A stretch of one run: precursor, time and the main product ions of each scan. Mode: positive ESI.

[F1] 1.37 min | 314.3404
(89.0575,100);(60.0405,50);(69.0684,50);(136.0560,50);(146.0904,50);(201.1204,50);(314.3413,50)

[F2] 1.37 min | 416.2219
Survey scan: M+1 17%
(216.1192,100);(89.0561,50);(111.0395,50);(123.1188,50);(133.0844,50);(202.1001,50);(202.1121,50);(57.0654,25);(85.1002,25);(129.0513,25)

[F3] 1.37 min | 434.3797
(89.0601,100);(328.3029,100);(372.3521,100);(372.3711,100);(90.0602,50);(133.0876,50);(284.2897,50);(328.3181,50)

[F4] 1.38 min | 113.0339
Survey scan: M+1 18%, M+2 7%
(43.0296,100);(83.0580,100);(96.0124,100);(40.0165,50);(43.0194,50);(43.0360,50);(68.0156,50);(69.0451,50);(70.0306,50)

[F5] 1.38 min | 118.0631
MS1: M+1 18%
(69.0065,100);(55.0518,67);(58.0645,67);(72.0821,67);(54.0358,33);(55.0580,33);(65.0063,33);(76.0350,33);(91.0565,33)

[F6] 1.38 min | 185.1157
(98.9817,100);(72.0738,67);(87.0978,67);(124.9971,67);(126.0062,67);(41.0408,33);(43.0167,33);(55.0560,33);(70.0588,33);(71.0668,33)

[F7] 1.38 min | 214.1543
(56.0457,100);(67.0548,100);(79.0491,100);(109.0994,100);(41.0372,50);(57.0697,50);(69.0649,50);(93.0694,50);(95.0880,50);(108.0817,50)

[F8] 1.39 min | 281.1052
(123.0815,100);(88.0169,24);(122.0687,24);(59.0462,12);(88.0248,12);(107.0818,12);(115.0826,12);(116.0540,12);(139.0970,12);(148.0212,12)

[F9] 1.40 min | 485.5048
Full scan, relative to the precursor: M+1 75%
(256.2628,100);(284.2852,34)

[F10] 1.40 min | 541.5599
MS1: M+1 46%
(541.5674,100);(312.3192,50);(312.3341,50);(256.2582,34);(284.2828,34);(133.0861,17);(256.2718,17);(327.2041,17)

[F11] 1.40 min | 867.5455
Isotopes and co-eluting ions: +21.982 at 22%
(867.5355,100);(867.5562,82);(782.5629,76);(782.5904,47);(782.5039,9)

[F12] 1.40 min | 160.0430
(118.0637,100);(87.0243,67);(117.0657,67);(114.0386,33);(117.0566,33);(130.0588,33);(131.0720,33)

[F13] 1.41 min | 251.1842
(69.0321,100);(59.0483,67);(98.9857,67);(125.0267,67);(136.0608,67);(149.0537,67);(82.9785,33);(98.9759,33);(123.0080,33);(137.0609,33)

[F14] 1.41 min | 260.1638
(81.0683,100);(86.0947,100);(44.0476,50);(57.0749,50);(72.0784,50);(75.0565,50);(129.1007,50);(130.0620,50)

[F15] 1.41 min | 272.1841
(100.0778,100);(109.0993,100);(195.1331,100);(230.1347,100);(57.0675,50);(58.0633,50);(69.0672,50);(81.0670,50);(97.0990,50);(123.1156,50)

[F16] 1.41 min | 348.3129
(256.2668,100);(88.0735,67);(133.0972,33);(286.3094,33)

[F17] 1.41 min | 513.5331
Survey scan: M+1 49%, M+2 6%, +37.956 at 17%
(256.2646,100);(513.5407,100);(284.2847,67);(284.3226,33)

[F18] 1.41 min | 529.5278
(529.5345,100);(256.2556,60);(256.2691,20);(264.2578,20);(300.2760,20)

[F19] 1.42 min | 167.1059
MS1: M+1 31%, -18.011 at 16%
(150.0590,100);(79.0490,67);(84.9978,67);(122.0685,67);(58.0654,33);(65.0357,33);(67.0524,33);(79.0540,33);(81.0619,33);(93.0517,33)

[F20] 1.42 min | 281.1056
(123.0766,100);(116.0538,60);(122.0669,60);(148.0261,60);(81.0455,40);(88.0300,40);(82.0492,20);(88.0155,20);(139.0935,20);(150.0142,20)

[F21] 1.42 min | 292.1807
(125.0267,100);(160.1201,100);(244.2655,100);(106.0619,50);(123.0127,50);(230.2328,50);(244.2436,50);(281.1046,50)

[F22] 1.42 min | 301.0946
(89.0614,100);(45.0360,50);(90.0587,33);(136.0608,33);(136.0674,33);(137.0543,33);(41.0417,17);(46.0345,17);(56.0477,17);(90.0641,17)

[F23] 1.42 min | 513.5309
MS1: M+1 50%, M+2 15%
(513.5311,100);(256.2601,80);(284.2990,80);(284.2776,40);(406.3491,40);(228.2286,20);(256.2803,20);(312.3188,20);(328.2059,20)

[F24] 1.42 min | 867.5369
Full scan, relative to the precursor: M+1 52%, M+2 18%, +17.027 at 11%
(782.5695,100);(867.5425,76);(513.5120,19);(782.6128,19)

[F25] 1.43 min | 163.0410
(45.0342,100);(117.0551,100);(130.0653,100);(135.0547,100);(68.0201,50);(77.0405,50);(80.0480,50);(120.0817,50)

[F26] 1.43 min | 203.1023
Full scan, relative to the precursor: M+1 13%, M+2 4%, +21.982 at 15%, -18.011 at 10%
(84.0328,100);(99.0584,70);(132.0488,42);(127.0508,40);(124.0592,30);(130.0685,28);(82.0684,10);(157.0711,10);(157.0764,10);(80.0480,8)

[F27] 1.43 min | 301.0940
(45.0332,100);(89.0574,75);(90.0641,50);(134.0929,50);(136.0527,50);(137.0576,50);(46.0355,25);(118.0546,25);(133.0940,25);(136.0641,25)

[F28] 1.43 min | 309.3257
(148.1031,100)

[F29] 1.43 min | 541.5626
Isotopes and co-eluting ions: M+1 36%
(312.3338,100);(256.2557,67);(284.2919,67);(312.3139,67);(284.3014,33)

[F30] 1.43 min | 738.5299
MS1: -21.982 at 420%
(679.4628,100);(313.2856,50);(361.2720,50);(597.4353,50);(597.4834,50)

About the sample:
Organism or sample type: Homo sapiens
Instrument: ABI Sciex 6600 TripleTOF
This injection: genotype: wild type; material: Cultured cells; strain: PLC/PRF/5 (PLC) hepatocellular carcinoma cell line; chromatography: HILIC; ACQUITY UPLC BEH Amide (100 x 2.1mm,1.7um)
Title: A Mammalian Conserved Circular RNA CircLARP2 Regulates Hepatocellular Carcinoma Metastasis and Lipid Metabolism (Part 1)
